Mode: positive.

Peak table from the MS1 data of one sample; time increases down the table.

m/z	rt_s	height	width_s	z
117.934	218	6.1e0	6	-
369.121	219	3.0e1	4	-
437.185	219	2.6e1	4	-
382.243	219	2.1e1	5	-
149.028	220	6.1e0	7	-
452.173	220	4.0e1	2	-
147.047	221	4.5e1	4	-
111.019	221	2.2e1	9	-
533.282	221	9.1e0	2	-
773.223	222	5.2e1	2	-
141.960	222	3.9e1	4	-
110.021	222	1.0e1	6	-
112.020	222	7.1e0	4	-
580.132	222	3.1e1	4	-
616.265	222	2.5e1	3	-
657.189	222	2.3e1	3	-
584.325	222	7.1e0	4	-
693.092	223	3.9e1	6	-
143.963	223	7.1e0	5	-
154.994	223	6.9e0	4	-
406.168	223	5.2e1	3	-
352.199	223	9.1e0	5	-
111.993	224	8.5e0	5	-
100.510	224	8.1e0	3	-
186.959	224	1.9e1	5	-
111.986	224	9.1e0	10	-
112.959	224	8.1e0	4	-
141.962	225	3.1e1	5	-
159.105	226	8.4e0	5	-
360.214	227	1.9e1	2	-
207.073	227	1.1e1	6	-
1794.325	228	3.5e1	6	1
1773.449	228	2.5e1	4	-
619.115	228	1.9e1	4	-
1798.389	228	1.6e1	6	-
587.448	228	1.4e1	4	-
436.180	228	1.0e1	3	-
681.078	228	4.3e1	4	-
338.548	228	2.3e1	5	-
607.111	228	1.4e1	4	-
1213.219	228	1.3e1	3	-
339.554	228	1.2e1	3	-
598.164	229	2.5e1	4	-
724.051	229	2.2e1	4	-
724.072	230	2.3e1	5	-
1175.257	230	7.1e0	5	-
584.561	230	3.6e1	5	-
605.110	230	1.5e1	5	-
610.102	230	1.4e1	2	-
1799.394	230	1.3e1	5	-
1185.269	230	1.3e1	4	-
651.120	230	1.2e1	5	-
474.259	230	1.1e1	4	-
597.156	231	5.1e1	4	-
629.144	231	2.0e1	5	-
986.303	231	9.2e0	5	-
141.091	231	9.1e0	4	-
1726.440	232	4.3e1	3	-
600.121	232	3.1e1	5	-
599.611	232	2.1e1	3	-
1709.469	233	4.2e1	3	-
569.180	233	3.4e1	4	-
1199.212	233	3.1e1	4	-
1763.381	233	1.1e1	5	-
423.152	233	9.1e0	5	-
130.966	233	1.8e1	6	-
633.144	235	4.5e1	3	-
1884.385	235	2.5e1	2	-
545.040	236	2.4e1	3	-
349.155	237	1.1e1	6	-
177.052	237	1.4e1	6	-
158.003	237	1.0e1	5	-
640.280	238	4.3e1	3	-
130.971	238	3.1e1	4	-
141.957	238	2.0e1	8	-
110.019	238	9.1e0	4	-
579.135	239	1.4e1	4	-
341.146	239	1.4e1	3	-
100.511	239	7.1e0	7	-
111.021	239	2.8e1	7	-
112.018	239	8.1e0	6	-
128.952	240	2.5e1	8	-
378.190	240	1.6e1	3	-
130.968	242	4.0e1	7	-
127.077	242	2.6e1	3	-
432.265	242	2.0e1	4	-
451.128	242	1.4e1	4	-
272.118	242	4.8e1	3	-
603.121	243	3.7e1	5	-
667.092	243	2.0e1	4	-
1151.306	243	3.6e1	3	-
1749.365	243	2.4e1	3	-
1187.224	243	1.1e1	3	-
280.031	243	1.1e1	3	-
571.834	243	8.1e0	5	-
1520.274	244	4.0e1	3	-
445.113	244	3.1e1	4	-
1749.906	244	1.6e1	3	2
1297.219	245	2.9e1	3	-
597.149	245	1.6e1	4	-
